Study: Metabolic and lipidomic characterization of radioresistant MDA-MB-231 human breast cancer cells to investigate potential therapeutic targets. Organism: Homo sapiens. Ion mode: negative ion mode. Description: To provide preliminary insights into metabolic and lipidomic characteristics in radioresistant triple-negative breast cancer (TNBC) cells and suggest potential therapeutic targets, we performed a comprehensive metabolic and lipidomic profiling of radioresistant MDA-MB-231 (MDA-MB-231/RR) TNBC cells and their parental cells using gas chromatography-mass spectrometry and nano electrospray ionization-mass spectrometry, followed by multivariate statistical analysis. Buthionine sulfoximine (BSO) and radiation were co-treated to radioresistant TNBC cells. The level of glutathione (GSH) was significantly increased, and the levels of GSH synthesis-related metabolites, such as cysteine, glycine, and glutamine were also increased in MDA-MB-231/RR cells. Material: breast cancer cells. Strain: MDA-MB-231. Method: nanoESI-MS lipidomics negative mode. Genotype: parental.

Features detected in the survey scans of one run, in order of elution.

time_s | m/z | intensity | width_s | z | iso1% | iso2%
59 | 750.6 | 2.7e3 | 8 | 1 | 65 | -
59 | 778.5 | 2.6e3 | 12 | - | - | -
59 | 622.6 | 2.5e3 | 16 | - | - | -
59 | 507.2 | 2.3e3 | 6 | - | - | -
59 | 722.8 | 2.1e3 | 5 | - | - | -
59 | 611.0 | 5.2e3 | 8 | - | - | -
59 | 577.8 | 4.4e3 | 3 | - | - | -
59 | 567.2 | 4.3e3 | 5 | - | - | -
59 | 818.5 | 3.9e3 | 5 | - | - | -
59 | 804.5 | 2.4e3 | 11 | - | - | -
59 | 638.5 | 2.2e3 | 17 | - | - | -
60 | 559.7 | 3.6e3 | 5 | - | - | -
60 | 540.1 | 3.2e3 | 11 | - | - | -
60 | 792.5 | 2.5e3 | 5 | - | - | -
60 | 1037.7 | 2.3e3 | 2 | - | - | -
60 | 744.6 | 2.3e3 | 6 | - | - | -
60 | 623.1 | 2.2e3 | 10 | - | - | -
60 | 592.1 | 4.6e3 | 6 | - | - | -
60 | 835.9 | 4.5e3 | 1 | - | - | -
60 | 759.7 | 4.4e3 | 1 | - | - | -
60 | 888.6 | 3.4e3 | 3 | - | - | -
60 | 805.5 | 3.1e3 | 12 | - | - | -
60 | 749.6 | 2.9e3 | 10 | - | - | -
60 | 624.0 | 2.2e3 | 16 | - | - | -
60 | 1088.9 | 2.1e3 | 3 | - | - | -
60 | 641.2 | 2.1e3 | 3 | - | - | -
60 | 789.5 | 4.8e3 | 3 | - | - | -
60 | 616.4 | 4.3e3 | 2 | - | - | -
60 | 809.5 | 4.1e3 | 21 | - | - | -
60 | 626.1 | 2.6e3 | 4 | - | - | -
60 | 1040.7 | 2.6e3 | 7 | - | - | -
60 | 621.3 | 2.4e3 | 10 | - | - | -
60 | 575.5 | 2.3e3 | 5 | - | - | -
60 | 634.0 | 2.2e3 | 9 | - | - | -
60 | 578.2 | 5.5e3 | 12 | - | - | -
60 | 615.6 | 4.3e3 | 4 | - | - | -
60 | 597.9 | 3.4e3 | 7 | - | - | -
60 | 599.9 | 3.1e3 | 5 | 1 | 61 | -
60 | 549.2 | 3.0e3 | 8 | - | - | -
60 | 805.5 | 2.9e3 | 7 | 1 | 75 | -
